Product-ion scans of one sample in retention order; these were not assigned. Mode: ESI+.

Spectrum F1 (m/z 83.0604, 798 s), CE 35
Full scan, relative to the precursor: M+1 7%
42.0337 999

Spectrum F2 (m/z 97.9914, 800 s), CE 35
42.0336 999 | 43.9952 892 | 56.9645 972 | 89.9618 823

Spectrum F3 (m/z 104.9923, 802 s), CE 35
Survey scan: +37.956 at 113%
45.8760 385 | 50.7252 602 | 55.1526 432 | 62.6873 383 | 64.0156 999 | 65.1328 400 | 78.4756 385 | 91.3226 440 | 95.0488 530 | 101.7785 436

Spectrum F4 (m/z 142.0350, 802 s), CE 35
44.0494 999 | 59.9301 133

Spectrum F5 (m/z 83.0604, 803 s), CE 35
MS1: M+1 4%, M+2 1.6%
42.0337 999

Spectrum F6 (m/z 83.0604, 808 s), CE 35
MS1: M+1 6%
42.0337 999

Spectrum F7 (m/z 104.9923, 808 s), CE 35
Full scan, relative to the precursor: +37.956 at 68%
40.7806 410 | 40.7872 337 | 50.7248 762 | 55.0077 395 | 55.5038 401 | 64.0156 999 | 67.1978 363 | 95.0491 460

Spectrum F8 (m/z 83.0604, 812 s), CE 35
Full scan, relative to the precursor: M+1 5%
42.0337 999

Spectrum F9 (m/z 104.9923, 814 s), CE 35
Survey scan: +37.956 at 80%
45.0333 358 | 64.0156 999 | 70.0428 340 | 95.0490 553 | 102.9532 405

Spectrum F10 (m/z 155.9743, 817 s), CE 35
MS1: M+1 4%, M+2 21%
56.9646 967 | 57.0697 474 | 58.0649 989 | 79.0428 301 | 94.8634 354 | 98.9751 999 | 102.0261 301 | 116.9854 414

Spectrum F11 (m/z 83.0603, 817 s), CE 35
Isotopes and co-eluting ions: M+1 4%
42.0337 999

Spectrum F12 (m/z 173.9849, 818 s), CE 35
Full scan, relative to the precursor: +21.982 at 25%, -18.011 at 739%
43.0177 691 | 44.0494 736 | 86.0597 999 | 118.9391 765 | 144.1147 721

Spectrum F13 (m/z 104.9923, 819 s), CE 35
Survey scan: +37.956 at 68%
48.5492 337 | 50.6503 371 | 50.7255 617 | 57.0411 340 | 64.0156 999 | 82.2929 399 | 95.0489 699

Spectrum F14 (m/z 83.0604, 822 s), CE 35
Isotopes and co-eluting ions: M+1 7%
42.0337 999

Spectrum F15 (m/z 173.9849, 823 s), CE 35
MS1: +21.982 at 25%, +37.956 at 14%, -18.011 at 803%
60.3404 533 | 60.5171 537 | 78.5585 619 | 105.9040 614 | 119.0035 598 | 149.5957 765 | 149.6066 999 | 149.6175 823 | 149.6302 492 | 154.8160 521

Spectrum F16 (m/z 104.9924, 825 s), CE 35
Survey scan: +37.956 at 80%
47.0327 299 | 64.0156 999 | 69.0193 320

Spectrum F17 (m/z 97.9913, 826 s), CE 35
42.0337 749 | 50.0080 709 | 56.0493 999

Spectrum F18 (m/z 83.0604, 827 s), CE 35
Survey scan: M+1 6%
42.0337 999

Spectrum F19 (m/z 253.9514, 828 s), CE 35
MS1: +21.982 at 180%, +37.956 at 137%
69.0697 562 | 73.0282 819 | 83.0871 546 | 87.0438 825 | 170.9137 999 | 190.1643 588 | 250.8672 673

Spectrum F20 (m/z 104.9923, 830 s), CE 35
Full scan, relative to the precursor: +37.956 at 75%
47.8542 390 | 50.7251 999 | 52.5000 350 | 56.3160 354 | 64.0158 603 | 74.3118 424 | 95.0490 444

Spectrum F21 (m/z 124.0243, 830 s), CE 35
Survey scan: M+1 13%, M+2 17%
42.0337 999 | 53.0385 115 | 83.0601 544 | 99.0473 101

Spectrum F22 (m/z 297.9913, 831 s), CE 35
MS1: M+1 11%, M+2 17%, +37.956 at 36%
51.0543 628 | 98.9751 946 | 154.9415 999 | 294.0420 698

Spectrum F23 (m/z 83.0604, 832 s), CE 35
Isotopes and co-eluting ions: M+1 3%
42.0337 999

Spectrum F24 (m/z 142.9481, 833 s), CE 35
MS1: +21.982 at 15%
42.0338 119 | 43.0177 359 | 61.0282 999 | 95.9982 66

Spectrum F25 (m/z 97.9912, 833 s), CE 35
54.0337 999 | 56.0494 766 | 60.0856 730 | 77.0882 893

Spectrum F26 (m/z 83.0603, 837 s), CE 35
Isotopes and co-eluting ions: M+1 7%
42.0338 999

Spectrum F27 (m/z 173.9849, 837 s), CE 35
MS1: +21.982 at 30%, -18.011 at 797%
41.7892 901 | 44.2784 757 | 50.7248 792 | 59.5788 737 | 61.4365 999 | 70.4637 764 | 156.6289 772

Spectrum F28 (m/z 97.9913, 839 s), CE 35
42.0338 999 | 56.0493 647 | 56.9646 973 | 57.0445 679 | 71.9711 599

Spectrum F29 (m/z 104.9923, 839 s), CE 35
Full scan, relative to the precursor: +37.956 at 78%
50.7247 903 | 54.7253 390 | 57.1662 367 | 64.0157 999 | 64.8161 389 | 70.5030 381 | 72.1646 422 | 81.4985 393 | 95.0490 685 | 99.5032 383

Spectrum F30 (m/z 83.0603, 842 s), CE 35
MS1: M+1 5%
42.0337 999

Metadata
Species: Homo sapiens
MS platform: Thermo Orbitrap Fusion Lumos Tribrid
Study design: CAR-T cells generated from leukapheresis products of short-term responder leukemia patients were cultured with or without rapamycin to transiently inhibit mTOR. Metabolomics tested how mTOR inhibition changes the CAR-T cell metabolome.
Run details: material: CAR-T cells; method: HILIC positive mode; treatment: rapamycin (mTOR inhibitor); health: leukemia, short-term responder to CD19 CAR T therapy; outcome: Short term responders
Dataset: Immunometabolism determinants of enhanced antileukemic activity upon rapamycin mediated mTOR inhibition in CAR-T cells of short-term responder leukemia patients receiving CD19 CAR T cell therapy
